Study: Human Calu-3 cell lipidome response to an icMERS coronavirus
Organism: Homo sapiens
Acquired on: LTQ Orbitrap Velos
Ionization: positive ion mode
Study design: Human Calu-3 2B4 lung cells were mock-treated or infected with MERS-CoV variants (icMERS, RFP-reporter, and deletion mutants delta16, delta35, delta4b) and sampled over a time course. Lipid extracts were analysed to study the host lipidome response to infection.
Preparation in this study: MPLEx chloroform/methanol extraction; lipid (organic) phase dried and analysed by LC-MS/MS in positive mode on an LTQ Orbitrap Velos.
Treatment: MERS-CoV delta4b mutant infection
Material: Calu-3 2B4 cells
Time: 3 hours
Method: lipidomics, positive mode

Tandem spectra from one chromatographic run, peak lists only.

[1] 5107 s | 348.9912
++++, over 50%: 331.312. +++, 20 to 50%: 267.031 289.185 291.189 330.286. ++, 5 to 20%: 305.286 261.246 332.354 307.236 187.033 313.276 149.056 275.157 306.203 251.300 273.246 287.214 292.297 135.097. +, up to 5%: 285.220 223.215 123.060.

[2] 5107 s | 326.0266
++++, over 50%: 266.990. +++, 20 to 50%: 266.006 224.979. ++, 5 to 20%: 223.978. +, up to 5%: 222.994.

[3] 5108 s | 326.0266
++++, over 50%: 266.037 308.270 307.282. +++, 20 to 50%: 267.134 265.276 309.236. ++, 5 to 20%: 263.298 268.221 298.151 284.086 283.037 289.188 241.129 163.194 251.214 181.076 248.194 193.160 290.312 252.191 223.276 211.149.

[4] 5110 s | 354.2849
++++, over 50%: 102.992 175.020. +++, 20 to 50%: 336.285 337.338. ++, 5 to 20%: 294.147. +, up to 5%: 295.180.

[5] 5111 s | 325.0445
++++, over 50%: 307.246 265.042. +++, 20 to 50%: 267.076 306.256. ++, 5 to 20%: 265.986 283.216 181.048 289.293 263.165 193.085 264.173 243.060 237.184 279.213 251.206 308.218 282.178 207.115 221.148. +, up to 5%: 137.085 261.154 236.167.

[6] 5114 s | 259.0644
++++, over 50%: 217.064. +++, 20 to 50%: 241.164 156.987 199.110 242.156. ++, 5 to 20%: 240.112 213.178 174.012 230.079 177.051 215.130 203.030 161.100 217.974 214.030 198.078. +, up to 5%: 201.058 249.056 225.261 175.094 182.115 119.998.

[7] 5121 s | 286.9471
++++, over 50%: 104.901. +++, 20 to 50%: 269.152 229.022. ++, 5 to 20%: 227.097 268.228 228.072 213.088 243.176 205.050 226.238 270.087 245.179 177.129 244.299 123.037. +, up to 5%: 259.233 197.213 241.213 231.224 217.080 183.225.

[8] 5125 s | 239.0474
++++, over 50%: 116.968 196.040. +++, 20 to 50%: 117.971 138.001 195.036 197.041. ++, 5 to 20%: 180.995 162.001 179.027 182.154 138.985 134.979. +, up to 5%: 156.011 222.185.

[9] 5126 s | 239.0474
++++, over 50%: 196.033 178.985 195.079. +++, 20 to 50%: 221.173 197.010. ++, 5 to 20%: 182.140 222.178 181.127 133.047 193.170. +, up to 5%: 203.122.

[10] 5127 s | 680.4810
++++, over 50%: 662.717. +++, 20 to 50%: 622.699 620.353 663.566 624.393 661.996 595.357 621.387. ++, 5 to 20%: 599.278 598.355 644.406 623.418 568.507 645.620 636.670 592.417 574.213 493.361 541.009 596.139 638.637 427.307.

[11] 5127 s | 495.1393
++++, over 50%: 259.065 439.203. +++, 20 to 50%: 383.141. ++, 5 to 20%: 327.078.

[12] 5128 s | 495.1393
++++, over 50%: 259.020 439.220. ++, 5 to 20%: 477.388 435.239 476.450 383.243 413.286. +, up to 5%: 478.443 437.259 436.302 434.270.
